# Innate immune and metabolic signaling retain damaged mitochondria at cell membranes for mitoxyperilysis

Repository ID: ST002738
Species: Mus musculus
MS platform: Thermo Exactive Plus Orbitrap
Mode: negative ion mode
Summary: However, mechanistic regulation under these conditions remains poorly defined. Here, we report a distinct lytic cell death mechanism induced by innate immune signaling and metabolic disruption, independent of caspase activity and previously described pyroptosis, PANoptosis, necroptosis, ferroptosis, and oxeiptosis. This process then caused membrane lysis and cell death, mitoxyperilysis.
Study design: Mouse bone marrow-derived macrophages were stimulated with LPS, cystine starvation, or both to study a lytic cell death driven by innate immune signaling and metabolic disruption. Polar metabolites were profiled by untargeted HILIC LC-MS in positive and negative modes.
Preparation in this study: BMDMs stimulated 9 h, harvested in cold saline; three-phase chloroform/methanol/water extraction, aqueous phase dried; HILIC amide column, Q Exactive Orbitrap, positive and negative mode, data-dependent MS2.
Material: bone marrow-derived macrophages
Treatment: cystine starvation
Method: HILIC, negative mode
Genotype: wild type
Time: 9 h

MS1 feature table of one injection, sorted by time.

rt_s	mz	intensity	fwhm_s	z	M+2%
1051	543.076	2.0e5	7	-	-
1051	756.545	1.9e5	32	-	-
1051	377.993	1.9e5	9	-	-
1051	141.040	1.6e5	44	-	-
1051	65.084	1.5e5	14	-	-
1053	161.057	8.3e5	14	-	-
1053	390.033	5.8e5	113	-	-
1053	184.059	4.4e5	14	-	-
1053	119.017	3.2e5	21	-	-
1053	886.553	2.7e5	14	-	-
1053	887.055	8.2e4	9	-	-
1056	82.003	4.3e5	12	-	-
1056	447.985	2.3e5	16	-	-
1056	729.056	1.7e5	14	-	-
1056	868.025	1.7e5	23	-	-
1056	336.168	8.5e4	12	-	-
1056	140.010	8.4e4	21	-	-
1058	355.073	9.1e5	9	-	-
1058	437.076	8.5e5	9	-	-
1058	519.079	5.9e5	12	-	-
1058	255.110	5.8e5	12	-	-
1058	131.046	2.7e5	16	-	-
1058	115.040	1.9e5	32	-	-
1060	824.055	9.2e5	9	-	-
1060	286.188	6.4e5	18	-	-
1060	228.049	5.7e5	9	-	-
1060	613.003	5.2e5	23	-	-
1060	509.016	4.6e5	23	-	-
1060	396.100	4.4e5	12	-	-
1060	91.633	3.8e5	9	-	-
1060	478.103	3.4e5	9	-	-
1060	860.556	3.3e5	16	-	-
1060	127.997	2.8e5	16	-	-
1060	102.056	2.7e5	12	-	-
1060	560.107	2.7e5	16	-	-
1060	361.996	2.6e5	9	-	-
1060	61.988	2.5e5	18	-	-
1060	642.111	2.4e5	14	-	-
1060	819.553	2.4e5	12	-	-
1060	859.015	2.2e5	12	-	-
1060	450.194	2.0e5	12	-	-
1060	374.014	2.0e5	18	-	-
1060	124.002	1.7e5	21	-	-
1060	724.115	1.4e5	9	-	-
1060	75.028	6.5e4	18	-	-
1063	314.097	9.8e5	14	-	-
1063	202.083	7.7e5	9	-	-
1063	368.191	4.1e5	16	-	-
1063	777.011	3.7e5	21	-	-
1063	649.011	3.5e5	18	-	-
1063	485.003	3.1e5	21	-	-
1063	530.998	3.1e5	28	-	-
1063	560.989	2.5e5	14	-	-
1063	828.029	2.4e5	21	-	-
1063	746.026	2.3e5	12	-	-
1063	869.031	1.8e5	12	-	-
1063	532.197	1.7e5	7	-	-
1063	374.006	8.3e4	25	-	-
1063	66.916	7.9e4	143	-	-
1065	140.999	4.0e5	11	-	-
1065	308.031	3.7e5	46	-	-
1065	164.039	2.8e5	23	-	-
1065	567.007	2.6e5	23	-	-
1065	785.020	1.9e5	7	-	-
1065	144.025	1.8e5	28	-	-
1065	304.966	7.9e4	67	-	-
1067	246.041	5.1e5	23	-	-
1067	647.052	8.5e4	23	-	-
1069	473.074	1.2e6	14	1	-
1069	345.010	9.9e5	25	-	-
1069	427.013	9.3e5	25	-	-
1069	637.082	8.7e5	14	-	-
1069	662.050	8.5e5	9	-	-
1069	421.126	7.8e5	7	-	-
1069	719.085	6.6e5	14	-	-
1069	405.031	5.2e5	23	-	-
1069	127.051	5.1e5	11	-	-
1069	801.090	4.8e5	14	-	-
1069	563.151	4.6e5	12	-	-
1069	141.036	2.5e5	23	-	-
1069	451.024	2.4e5	11	-	-
1069	403.000	2.2e5	23	-	-
1069	637.014	2.1e5	11	-	-
1069	386.942	1.9e5	9	-	-
1069	591.020	1.6e5	18	-	-
1069	374.169	1.5e5	9	-	-
1069	731.014	1.4e5	34	-	-
1069	140.983	1.4e5	46	-	-
1069	80.925	1.3e5	69	-	-
1072	838.006	7.8e5	25	2	-
1072	428.059	6.5e5	18	-	-
1072	591.950	5.8e5	18	-	-
1072	369.022	4.8e5	14	-	-
1072	879.509	3.3e5	27	-	-
1072	614.048	3.0e5	21	-	-
1072	211.001	2.9e5	14	-	-
1072	696.053	2.7e5	25	-	-
1072	621.962	2.5e5	16	-	-
1072	141.033	2.4e5	37	-	-
1072	778.057	2.2e5	14	-	-
